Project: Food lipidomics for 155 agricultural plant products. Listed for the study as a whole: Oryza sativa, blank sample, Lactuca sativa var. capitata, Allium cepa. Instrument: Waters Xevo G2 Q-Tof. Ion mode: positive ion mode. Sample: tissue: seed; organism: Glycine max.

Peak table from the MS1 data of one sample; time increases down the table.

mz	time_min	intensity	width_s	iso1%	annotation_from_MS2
999.801	6.50	1.3e4	8	74
982.774	6.50	9.8e3	8	64
882.713	6.50	6.2e3	11	41
692.615	6.53	1.6e4	8	48	C43H82NO5+
933.788	6.57	3.7e4	13	46
642.599	6.57	3.0e4	8	45	DG 36:0, C39H76O5 [M+NH4]+
928.756	6.57	1.5e4	10	-
608.566	6.57	4.5e3	8	-
937.759	6.57	4.1e3	19	-
908.727	6.60	6.1e5	9	60
949.754	6.60	2.9e4	9	67
1025.816	6.60	4.6e3	13	-
912.758	6.64	1.1e6	11	62	C57H102NO7+
877.722	6.64	7.0e4	11	67
851.707	6.64	9.8e3	13	72
886.743	6.68	1.7e5	13	62	C55H100NO7+
953.785	6.68	3.5e4	11	76
668.615	6.68	1.1e4	7	51
917.715	6.68	9.7e3	15	-
927.772	6.68	9.1e3	15	-
896.738	6.68	6.0e3	15	73
913.606	6.68	4.3e3	11	-
926.773	6.68	4.2e3	11	-
912.564	6.68	4.1e3	13	-
846.708	6.71	6.6e3	11	-
900.758	6.75	6.5e3	13	77
874.743	6.75	5.2e3	13	74
919.729	6.78	6.5e3	19	-
694.630	6.81	4.8e4	9	44	DG 40:2, C43H80O5 [M+NH4]+
908.794	6.81	9.1e3	9	-
905.754	6.81	5.3e3	13	-
884.728	6.85	1.6e5	11	62	C55H98NO7+
925.756	6.85	1.1e4	11	60
893.720	6.85	9.3e3	13	55
888.760	6.89	4.9e5	9	61	C55H102NO7+
853.724	6.89	4.0e4	7	67
862.742	6.89	1.6e4	15	57
929.785	6.89	1.2e4	13	50
910.744	6.92	1.7e6	9	60	TG 54:7;O, C57H96O7 [M+NH4]+
951.770	6.92	5.5e4	11	70	C59H103N2O7+
911.639	6.92	2.7e4	11	-
938.775	6.92	5.6e3	13	75
1026.829	6.92	4.3e3	9	74
911.138	6.92	3.9e3	9	-
914.775	6.96	6.0e5	10	63	C57H104NO7+
879.739	6.96	4.4e4	10	65
916.688	6.96	4.7e3	21	-
924.759	6.96	4.6e3	21	-
956.802	6.99	1.4e4	10	-
919.732	6.99	7.3e3	13	60
872.735	6.99	5.2e3	15	61
936.812	6.99	4.0e3	15	-
860.728	7.03	1.7e4	17	60
898.744	7.03	1.3e4	11	64
670.630	7.06	1.6e4	9	-
708.648	7.06	7.1e3	9	-
960.813	7.06	4.1e3	17	42
869.716	7.06	3.9e3	13	80
864.764	7.10	8.2e4	6	55
902.778	7.10	1.0e4	11	61
957.808	7.10	6.0e3	19	-
906.788	7.10	4.3e3	11	50
886.748	7.13	8.3e5	11	59
927.775	7.13	3.7e4	11	72	C57H103N2O7+
696.649	7.13	9.3e3	12	-
887.637	7.13	6.3e3	11	-
895.729	7.13	4.4e3	31	-
890.778	7.17	1.6e5	16	59	C55H104NO7+
855.742	7.17	1.3e4	10	65
904.703	7.17	6.6e3	8	56
912.764	7.20	2.2e6	10	60
953.790	7.20	6.6e4	10	66	C59H105N2O7+
913.661	7.20	2.6e4	12	-
914.142	7.20	1.2e4	8	-
914.891	7.20	9.4e3	10	-
913.096	7.20	9.3e3	6	-
913.916	7.20	7.4e3	8	-
926.778	7.20	5.5e3	10	-
912.538	7.20	5.2e3	12	-
1028.846	7.20	4.5e3	10	69
917.705	7.24	7.9e3	14	60
874.744	7.24	5.6e3	8	70
933.698	7.24	5.4e3	10	-
941.795	7.24	4.8e3	27	-
917.797	7.30	1.8e5	12	-
881.757	7.30	2.3e4	8	63
722.665	7.30	1.7e4	8	-
921.749	7.30	6.2e3	12	64
900.762	7.34	1.5e4	12	69
940.792	7.34	8.6e3	25	-
812.654	7.34	6.8e3	12	-
986.833	7.34	3.9e3	14	68
862.745	7.37	8.7e4	11	58	C53H100NO7+
904.783	7.37	9.2e3	17	-
932.766	7.37	6.2e3	15	-
944.818	7.41	1.2e4	11	58
904.776	7.41	6.8e3	23	-
888.761	7.44	1.2e6	8	58	C55H102NO7+
929.788	7.44	4.9e4	8	65	C57H105N2O7+
909.698	7.44	5.3e3	8	-
906.715	7.48	2.4e4	11	61
914.777	7.51	1.2e6	11	61	C57H104NO7+
955.805	7.51	5.1e4	13	67	C59H107N2O7+
840.706	7.51	1.6e4	7	61
919.721	7.51	9.1e3	21	-
1030.855	7.51	4.2e3	11	55
893.793	7.55	3.2e4	9	-
698.664	7.55	8.1e3	9	39
935.706	7.55	5.5e3	9	-
928.790	7.55	4.9e3	25	-
857.756	7.55	4.4e3	9	61
919.811	7.59	6.2e4	17	39
867.724	7.59	2.0e4	9	41
883.772	7.59	8.7e3	11	-
942.806	7.62	2.4e4	13	58
940.791	7.62	1.7e4	11	68
902.778	7.65	1.8e4	10	53
1182.980	7.65	1.0e4	17	82
816.704	7.65	8.3e3	6	-
982.805	7.65	4.9e3	10	-
897.701	7.65	4.8e3	13	59
890.664	7.65	3.9e3	19	-
892.735	7.69	3.5e6	8	62	TG 54:8, C57H94O6 [M+NH4]+
864.760	7.69	1.1e5	10	55	C53H102NO7+
934.766	7.69	4.1e4	6	39
905.790	7.69	6.5e3	10	-
890.777	7.72	3.4e5	13	63
931.804	7.72	2.1e4	13	71
944.821	7.72	1.6e4	21	68
973.858	7.72	4.4e3	11	-
880.736	7.76	8.1e4	9	60	C56H98NO6+
854.720	7.76	3.7e4	9	-
908.729	7.76	2.1e4	7	-
921.826	7.76	8.5e3	38	-
856.728	7.76	6.5e3	9	-
922.746	7.76	6.2e3	15	-
842.721	7.80	1.5e5	9	63	TG 50:5, C53H92O6 [M+NH4]+
921.755	7.80	1.1e4	15	-
916.687	7.80	7.3e3	21	-
917.669	7.80	3.8e3	17	-
916.793	7.83	5.2e5	13	62	C57H106NO7+
957.819	7.83	3.1e4	13	69
930.809	7.83	4.3e3	11	-
1184.996	7.87	3.4e4	8	78
708.626	7.87	8.1e3	8	39
1189.963	7.87	5.0e3	8	-
868.736	7.90	7.0e5	8	60	TG 52:6, C55H94O6 [M+NH4]+
909.762	7.90	1.4e4	8	71
866.777	7.90	1.4e4	6	65
970.841	7.90	1.0e4	11	59
894.753	7.94	5.7e6	11	76
895.120	7.94	1.6e5	7	-
895.634	7.94	1.1e5	9	-
897.106	7.94	1.1e5	7	-
896.864	7.94	9.5e4	13	-
896.627	7.94	8.5e4	7	-
895.893	7.94	6.9e4	7	-
897.347	7.94	4.8e4	7	-
897.604	7.94	2.9e4	7	-
985.622	7.94	7.7e3	9	52
1024.849	7.94	4.4e3	9	81
935.778	7.97	9.2e4	9	65
1010.835	7.97	8.9e3	15	72
983.627	7.97	6.8e3	11	-
877.723	7.97	4.4e3	13	-
942.808	8.01	1.8e4	19	65
882.752	8.05	2.5e5	9	59	TG 53:6, C56H96O6 [M+NH4]+
856.737	8.05	9.3e4	9	60	TG 51:5, C54H94O6 [M+NH4]+
881.719	8.05	3.7e4	13	-
818.721	8.05	2.5e4	9	51
859.747	8.05	5.5e3	11	-
844.736	8.08	4.1e5	8	56	TG 50:4, C53H94O6 [M+NH4]+
918.810	8.08	1.4e5	13	61	C57H108NO7+
892.793	8.08	7.8e4	17	63
959.837	8.08	1.0e4	11	86
923.774	8.08	9.6e3	17	75
690.504	8.08	9.2e3	13	-
1160.996	8.08	9.0e3	8	68
934.823	8.08	4.9e3	8	-
391.283	8.08	4.6e3	15	-
972.855	8.12	1.9e4	8	68
911.779	8.15	6.1e4	7	36	C57H103N2O6+
1187.016	8.15	1.8e4	9	92
908.770	8.15	1.3e4	6	72
987.848	8.15	3.9e3	11	46
870.752	8.19	3.2e6	9	60	TG 52:5, C55H96O6 [M+NH4]+
871.075	8.19	1.7e4	7	-
986.840	8.19	3.8e3	13	-
896.769	8.23	7.2e6	11	79	TG 54:6, C57H98O6 [M+NH4]+
898.134	8.23	2.1e5	9	59
899.123	8.23	1.6e5	9	-
897.907	8.23	8.7e4	11	-
900.108	8.23	8.5e4	9	-
898.376	8.23	8.0e4	7	-
899.365	8.23	8.0e4	7	-
900.347	8.23	5.6e4	7	-
899.622	8.23	5.1e4	7	-
897.339	8.23	4.0e4	7	-
1026.865	8.23	3.9e3	15	-
937.793	8.26	8.9e4	13	67	C59H105N2O6+
896.912	8.26	3.5e4	9	-
896.558	8.26	2.9e4	11	-
897.014	8.26	8.1e3	9	-
987.637	8.26	7.2e3	15	51
985.638	8.26	6.4e3	13	-
940.799	8.26	5.4e3	24	-
945.825	8.30	8.7e3	11	-
1013.852	8.30	5.0e3	11	-
966.813	8.30	3.9e3	11	75
820.735	8.33	9.5e4	8	59	TG 48:2, C51H94O6 [M+NH4]+
858.750	8.33	9.5e4	8	57	TG 51:4, C54H96O6 [M+NH4]+
832.741	8.33	7.0e3	11	-
884.767	8.37	2.7e5	8	60	C56H102NO6+
922.784	8.37	7.7e4	8	59	TG 56:7, C59H100O6 [M+NH4]+
920.823	8.37	3.8e4	8	66
714.504	8.37	8.5e3	11	41
948.854	8.37	6.5e3	8	66
690.504	8.37	6.3e3	15	51
391.283	8.37	4.4e3	8	-
846.751	8.40	4.9e5	11	58	TG 50:3, C53H96O6 [M+NH4]+
970.840	8.40	2.8e4	7	67
911.786	8.44	2.6e4	7	-
872.767	8.48	6.0e6	9	75
875.099	8.48	9.9e4	7	-
913.793	8.48	8.2e4	11	69
989.850	8.48	4.1e3	13	28
1002.867	8.48	3.9e3	11	81
899.245	8.55	4.2e3	13	-
898.782	8.59	5.7e6	13	75	TG 54:5, C57H100O6 [M+NH4]+
899.151	8.59	1.6e5	9	87
899.664	8.59	1.0e5	9	80
939.807	8.59	9.2e4	11	63	C59H107N2O6+
902.125	8.59	5.2e4	9	-
901.380	8.59	4.7e4	9	-
900.392	8.59	4.4e4	9	-
902.615	8.59	1.4e4	9	-
1188.974	8.59	6.2e3	24	94
834.748	8.59	6.0e3	11	48
1014.864	8.62	6.9e3	13	79
989.653	8.62	6.1e3	13	69
1028.874	8.62	4.9e3	9	80
987.650	8.62	4.7e3	11	70
860.765	8.66	6.1e4	13	56	C54H102NO6+
822.751	8.66	2.3e4	9	55
969.821	8.66	4.3e3	9	-
968.819	8.66	4.1e3	13	-
924.796	8.70	1.9e5	9	66	C59H106NO6+
690.502	8.70	6.8e3	11	-
714.505	8.70	6.7e3	13	48
886.781	8.73	3.7e5	9	60	TG 53:4, C56H100O6 [M+NH4]+
972.854	8.73	2.1e4	9	-
1190.989	8.73	9.7e3	13	65
919.809	8.73	3.8e3	8	-
848.766	8.77	3.6e6	8	59	TG 50:2, C53H98O6 [M+NH4]+
889.793	8.77	7.4e4	9	55	C55H105N2O6+
912.796	8.77	7.2e4	8	63
964.846	8.77	4.6e3	8	-
875.106	8.80	2.0e4	8	-
874.782	8.84	5.1e6	8	69
915.808	8.84	7.3e4	8	64
965.649	8.84	4.1e3	8	-
991.870	8.84	3.9e3	8	-
836.766	8.91	3.7e3	13	-
900.797	8.95	5.0e6	13	71
902.166	8.95	1.0e5	9	58
901.682	8.95	8.6e4	11	69
941.823	8.95	8.5e4	11	65
902.910	8.95	8.4e4	9	-
903.156	8.95	7.8e4	9	-
901.936	8.95	5.6e4	7	-
904.143	8.95	3.3e4	9	-
903.659	8.95	1.6e4	13	-
904.383	8.95	1.4e4	9	-
901.039	8.95	6.7e3	15	116
989.666	8.95	4.8e3	11	65
1030.897	8.95	4.1e3	13	76
1016.878	8.98	6.9e3	15	63
901.400	8.98	5.5e3	11	-
970.840	8.98	4.1e3	13	-
992.666	8.98	3.7e3	11	-
862.782	9.02	9.9e4	10	60	TG 51:2, C54H100O6 [M+NH4]+
926.813	9.05	3.0e5	15	63	TG 56:5, C59H104O6 [M+NH4]+
1166.983	9.05	4.8e3	15	73
888.797	9.09	3.2e5	9	60	TG 53:3, C56H102O6 [M+NH4]+
824.766	9.09	2.3e4	9	65
678.614	9.09	1.0e4	9	-
967.840	9.09	8.7e3	13	65
1192.998	9.09	6.2e3	19	72
974.872	9.09	5.8e3	9	75
850.783	9.12	1.5e6	9	56
914.813	9.12	6.2e4	9	62
917.825	9.20	6.6e4	11	62	C57H109N2O6+
878.151	9.20	4.4e4	10	-
877.125	9.20	1.7e4	8	-
1171.958	9.20	1.1e4	11	-
992.884	9.20	5.5e3	11	61
1000.882	9.20	4.7e3	17	-
876.799	9.23	3.4e6	11	60	TG 52:2, C55H102O6 [M+NH4]+
878.668	9.23	1.8e4	6	-
692.631	9.27	1.1e4	13	-
902.701	9.30	6.2e4	11	-
903.145	9.30	1.8e4	13	-
902.613	9.30	1.4e4	13	-
952.830	9.30	1.4e4	11	83
902.815	9.33	3.8e6	11	64	TG 54:3, C57H104O6 [M+NH4]+
943.841	9.33	7.1e4	13	71	C59H111N2O6+
904.186	9.33	6.1e4	7	-
903.701	9.33	5.7e4	13	55
905.175	9.33	4.0e4	7	-
903.962	9.33	2.6e4	11	-
1018.897	9.33	6.6e3	13	61
993.687	9.33	4.4e3	11	-
902.476	9.33	4.0e3	13	-
991.688	9.33	3.9e3	11	-
972.860	9.38	4.8e3	13	71
864.800	9.41	3.2e4	9	68
940.831	9.41	2.5e4	9	65	C60H110NO6+
908.776	9.41	3.8e3	17	-
929.700	9.44	4.6e3	15	84
928.831	9.48	1.0e6	8	63	TG 56:4, C59H106O6 [M+NH4]+
890.816	9.48	9.6e4	12	62	TG 53:2, C56H104O6 [M+NH4]+
680.633	9.48	4.1e4	8	58
969.858	9.48	3.1e4	8	68
383.365	9.48	8.6e3	8	28
933.789	9.48	7.7e3	8	67
1146.961	9.48	7.7e3	8	85
1172.978	9.51	5.2e4	10	80
692.632	9.51	3.2e4	10	52
714.504	9.51	9.5e3	108	38
1175.985	9.51	5.3e3	10	-
916.831	9.55	4.3e4	11	69	C58H110NO6+
848.747	9.55	9.8e3	10	-
706.649	9.55	3.9e3	10	-
852.799	9.58	2.8e4	8	54
690.504	9.58	7.3e3	108	-
966.846	9.58	6.4e3	8	44
878.815	9.62	1.2e6	11	59	TG 52:1, C55H104O6 [M+NH4]+
919.841	9.62	3.8e4	11	60
995.877	9.62	8.3e3	11	62
954.847	9.65	2.9e5	9	66	TG 58:5, C61H108O6 [M+NH4]+
831.720	9.65	9.8e3	9	-
431.351	9.65	5.8e3	9	-
694.648	9.69	6.0e4	15	53
397.382	9.69	1.3e4	11	32
904.831	9.72	1.9e6	13	60	TG 54:2, C57H106O6 [M+NH4]+
942.847	9.72	6.3e4	8	66	TG 57:4, C60H108O6 [M+NH4]+
945.858	9.72	4.8e4	11	64	C59H113N2O6+
904.515	9.72	4.1e3	13	-
1174.992	9.79	5.1e4	13	83
1148.977	9.79	2.1e4	11	82
930.844	9.83	5.9e5	10	65
980.860	9.83	1.2e4	11	59
971.869	9.86	1.8e4	12	77
936.806	9.86	4.6e3	10	29
968.860	9.90	4.7e4	8	67	C62H114NO6+
892.829	9.90	1.9e4	8	68	TG 53:1, C56H106O6 [M+NH4]+
956.859	9.96	9.0e5	10	66	TG 58:4, C61H110O6 [M+NH4]+
997.885	9.96	2.7e4	10	82	C63H117N2O6+
1072.942	9.96	4.1e3	10	56
961.817	10.00	1.1e4	10	64
977.785	10.00	3.8e3	10	-
918.844	10.03	4.7e4	8	63	TG 55:2, C58H108O6 [M+NH4]+
1150.990	10.07	2.5e4	12	81
880.828	10.07	1.1e4	10	67
896.766	10.07	6.3e3	10	59
898.778	10.07	6.3e3	12	-
872.763	10.07	4.3e3	10	69
944.860	10.10	4.4e4	8	71	C60H114NO6+
1177.006	10.10	2.8e4	18	84
906.846	10.14	4.2e5	8	62	TG 54:1, C57H108O6 [M+NH4]+
982.876	10.14	1.1e5	10	70	TG 60:5, C63H112O6 [M+NH4]+
947.872	10.14	1.6e4	10	71
911.798	10.14	6.2e3	10	-
970.876	10.24	1.1e5	8	72	TG 59:4, C62H112O6 [M+NH4]+
1011.901	10.24	4.3e3	10	-
932.861	10.28	6.0e5	10	65	TG 56:2, C59H110O6 [M+NH4]+
937.812	10.28	7.4e3	10	-
1153.002	10.31	1.1e4	31	70
958.876	10.34	5.1e5	8	66	TG 58:3, C61H112O6 [M+NH4]+
999.902	10.34	1.6e4	9	83	C63H119N2O6+
1179.021	10.34	1.4e4	20	78
963.831	10.37	8.4e3	12	41
920.860	10.41	1.3e4	8	70
996.889	10.41	1.2e4	7	70	C64H118NO6+
984.891	10.48	2.8e5	8	72	TG 60:4, C63H114O6 [M+NH4]+
1025.919	10.48	1.1e4	9	78
989.852	10.52	7.4e3	11	79
946.876	10.54	7.0e4	10	65	TG 57:2, C60H112O6 [M+NH4]+
972.892	10.59	6.0e4	7	75	TG 59:3, C62H114O6 [M+NH4]+
908.858	10.59	6.2e3	8	-
939.834	10.63	6.3e3	7	59
934.876	10.65	1.7e5	7	70	C59H116NO6+
975.903	10.65	9.8e3	9	69
1010.905	10.67	9.9e3	6	71
1181.038	10.69	5.3e3	16	91
998.906	10.74	2.5e4	9	73	TG 61:4, C64H116O6 [M+NH4]+
960.891	10.76	3.0e5	10	69	TG 58:2, C61H114O6 [M+NH4]+
1001.919	10.76	1.5e4	10	61	C63H121N2O6+
965.848	10.76	1.0e4	10	59
986.906	10.85	1.5e5	7	67	TG 60:3, C63H116O6 [M+NH4]+
